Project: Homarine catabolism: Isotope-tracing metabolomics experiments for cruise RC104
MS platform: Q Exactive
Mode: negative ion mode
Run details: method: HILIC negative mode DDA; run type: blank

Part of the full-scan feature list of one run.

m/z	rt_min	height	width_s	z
301.7687	9.68	2.9e4	7	-
233.8078	9.68	2.8e4	10	-
94.9916	9.68	2.5e4	26	-
299.7711	9.68	2.1e4	8	-
256.7347	9.68	1.8e4	9	-
257.7332	9.70	1.0e5	14	-
239.7598	9.70	9.4e4	10	-
102.0547	9.70	6.6e4	37	-
245.7519	9.70	3.9e4	7	-
212.0172	9.70	3.7e4	15	-
303.7661	9.70	2.7e4	7	-
61.0255	9.70	2.1e4	23	-
171.1381	9.70	2.0e4	33	-
156.8724	9.70	2.0e4	17	-
167.0566	9.70	1.8e4	55	-
239.1396	9.70	1.6e4	37	-
115.0050	9.70	1.2e4	7	-
259.7310	9.73	8.1e4	15	-
258.7327	9.73	3.3e4	14	-
260.7301	9.73	3.2e4	13	-
129.0909	9.73	1.9e4	49	-
101.0343	9.73	1.9e4	87	-
243.7547	9.75	9.2e4	12	-
240.7829	9.75	1.9e4	15	-
160.9532	9.75	1.7e4	17	-
180.8116	9.77	5.6e4	20	-
123.9008	9.77	3.1e4	18	-
261.7289	9.77	3.0e4	15	-
182.8096	9.77	1.4e4	15	-
228.8769	9.79	7.7e4	17	-
226.8790	9.79	7.7e4	15	-
213.7833	9.79	6.8e4	20	-
255.7353	9.79	4.3e4	15	-
212.1322	9.79	3.0e4	23	-
296.6885	9.79	2.7e4	14	-
187.8601	9.79	2.4e4	28	-
343.8796	9.79	2.0e4	27	-
455.8684	9.79	2.0e4	7	-
356.8575	9.79	2.0e4	26	-
154.0863	9.79	1.7e4	5	-
330.8846	9.79	1.6e4	14	-
107.0367	9.79	1.6e4	31	-
119.0601	9.79	1.5e4	14	-
152.0455	9.79	1.5e4	25	-
138.0184	9.79	1.2e4	14	-
199.8597	9.81	6.5e4	14	-
96.9760	9.81	5.5e4	5	-
215.7806	9.81	4.5e4	15	-
298.6866	9.81	3.6e4	10	-
170.8521	9.81	2.0e4	10	-
262.7280	9.81	1.4e4	14	-
180.8126	9.83	4.1e4	12	-
121.0283	9.83	3.3e4	34	-
158.9078	9.83	2.9e4	5	-
468.8635	9.83	1.7e4	8	-
206.1622	9.83	1.6e4	21	-
210.9451	9.83	1.6e4	8	-
177.0773	9.85	3.1e4	21	-
108.0190	9.85	3.1e4	16	-
203.8549	9.85	3.0e4	16	-
220.7858	9.85	2.9e4	20	-
214.7824	9.85	2.4e4	17	-
145.0508	9.87	1.1e5	18	-
131.0351	9.87	8.8e4	8	-
118.0398	9.87	8.1e4	5	-
201.8576	9.87	7.7e4	17	-
186.9238	9.87	6.4e4	20	-
185.9271	9.87	5.7e4	19	-
212.8741	9.87	4.4e4	7	-
147.0665	9.87	4.3e4	19	-
211.2791	9.87	4.1e4	14	-
189.0773	9.87	3.9e4	9	-
218.7882	9.87	3.4e4	19	-
138.0661	9.87	3.4e4	17	-
198.0778	9.87	3.0e4	12	-
210.7830	9.87	2.9e4	15	-
177.8438	9.87	2.4e4	23	-
133.0395	9.87	2.4e4	27	-
116.0241	9.87	2.0e4	23	-
135.0551	9.87	1.9e4	18	-
231.9337	9.87	1.7e4	17	-
190.0726	9.87	1.6e4	7	-
61.0205	9.87	1.4e4	14	-
200.8607	9.87	1.2e4	8	-
218.8953	9.89	9.0e4	70	-
65.0132	9.89	7.2e4	15	-
207.8982	9.89	5.6e4	17	-
211.7856	9.89	4.7e4	18	-
61.0361	9.89	4.4e4	7	-
193.8148	9.89	3.6e4	25	-
61.0168	9.89	3.0e4	8	-
184.9333	9.89	2.4e4	15	-
216.7801	9.89	2.2e4	16	-
345.8777	9.89	1.7e4	25	-
192.8134	9.89	1.7e4	31	-
96.9837	9.89	1.5e4	9	-
203.9020	9.91	4.9e4	20	-
98.0234	9.91	4.5e4	80	-
65.9972	9.91	3.2e4	18	-
252.7393	9.91	2.1e4	11	-
